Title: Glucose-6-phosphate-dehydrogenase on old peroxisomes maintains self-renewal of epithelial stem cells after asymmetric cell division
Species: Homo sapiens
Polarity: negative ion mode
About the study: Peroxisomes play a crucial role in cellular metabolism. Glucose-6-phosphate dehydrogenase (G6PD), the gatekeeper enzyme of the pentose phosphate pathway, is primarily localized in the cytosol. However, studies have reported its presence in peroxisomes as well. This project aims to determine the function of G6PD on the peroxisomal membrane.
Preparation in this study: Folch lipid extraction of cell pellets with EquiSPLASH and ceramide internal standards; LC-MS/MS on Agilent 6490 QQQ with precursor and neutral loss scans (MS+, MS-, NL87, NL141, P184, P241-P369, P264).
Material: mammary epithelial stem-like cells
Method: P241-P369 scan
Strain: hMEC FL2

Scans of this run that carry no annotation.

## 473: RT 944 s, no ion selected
948.600,58%
923.700,58%
888.500,58%
878.300,58%
864.400,58%
859.700,59%
835.100,72%
829.600,76%
816.900,58%
797.400,89%
797.000,74%
787.300,59%
758.500,59%
753.300,100%

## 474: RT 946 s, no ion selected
946.000,74%
943.700,74%
933.600,74%
885.300,74%
879.100,74%
815.800,74%
811.300,74%
808.900,74%
802.600,74%
797.400,93%
792.500,100%
790.200,74%
778.400,74%
763.800,74%

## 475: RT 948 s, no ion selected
944.100,69%
927.700,69%
920.000,69%
895.500,100%
880.200,69%
870.200,69%
861.700,81%
822.600,69%
820.200,69%
791.700,84%
787.500,69%
776.600,69%
766.300,69%
754.800,98%

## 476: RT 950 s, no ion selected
941.400,62%
916.300,62%
885.800,62%
882.900,100%
848.400,62%
847.500,63%
839.700,62%
810.800,63%
804.500,62%
802.300,62%
798.300,62%
788.300,62%
786.600,62%
763.100,62%

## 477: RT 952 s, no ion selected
948.200,72%
937.300,100%
923.300,73%
917.100,72%
911.500,72%
895.700,94%
877.900,72%
863.200,72%
852.900,72%
840.500,72%
828.800,72%
786.700,72%
754.200,73%
751.700,72%

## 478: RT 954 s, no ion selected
922.700,63%
908.100,63%
883.300,100%
872.900,63%
837.700,63%
817.300,63%
816.600,63%
813.500,69%
812.600,63%
796.200,63%
782.100,63%
769.700,63%
754.000,82%
753.200,64%

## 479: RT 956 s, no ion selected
913.300,87%
908.600,87%
878.200,87%
875.900,87%
873.500,87%
854.700,87%
844.500,87%
830.600,88%
828.300,87%
809.000,96%
797.500,100%
780.500,87%
778.300,87%
772.000,87%

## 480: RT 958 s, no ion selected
939.200,80%
922.000,80%
907.300,80%
897.000,80%
890.800,81%
876.800,80%
856.400,80%
838.700,82%
817.300,80%
806.500,80%
804.100,80%
791.700,80%
786.100,80%
753.300,100%
